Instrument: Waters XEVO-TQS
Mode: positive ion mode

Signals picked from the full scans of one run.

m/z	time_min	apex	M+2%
184.667	1.82	7.3e6	-
184.411	1.82	7.3e6	-
206.813	1.82	7.2e6	-
144.984	1.82	7.2e6	-
148.824	1.92	1.0e7	-
149.016	1.92	9.1e6	-
149.080	1.92	9.1e6	-
149.144	1.92	8.5e6	-
148.760	1.92	7.7e6	-
148.952	1.94	8.2e6	-
148.696	1.94	8.1e6	-
148.888	1.94	7.6e6	-
59.409	3.17	1.5e7	-
268.385	4.48	3.3e7	-
135.895	4.48	1.8e7	-
135.959	4.48	1.7e7	-
135.703	4.48	1.7e7	-
135.831	4.48	1.6e7	-
136.151	4.48	1.6e7	-
136.087	4.48	1.6e7	-
135.767	4.48	1.5e7	-
135.575	4.48	1.4e7	-
268.706	4.48	1.4e7	-
136.023	4.48	1.4e7	-
135.511	4.48	1.4e7	-
135.639	4.48	1.3e7	-
268.833	4.48	1.2e7	-
136.215	4.48	1.2e7	-
268.898	4.48	1.2e7	-
136.279	4.48	1.0e7	-
127.638	4.48	7.5e6	-
267.937	4.49	9.2e7	-
267.873	4.49	8.9e7	-
268.001	4.49	8.8e7	-
267.681	4.49	8.7e7	-
267.745	4.49	8.6e7	-
267.809	4.49	8.4e7	-
268.129	4.49	8.4e7	-
267.617	4.49	8.2e7	-
268.065	4.49	8.0e7	-
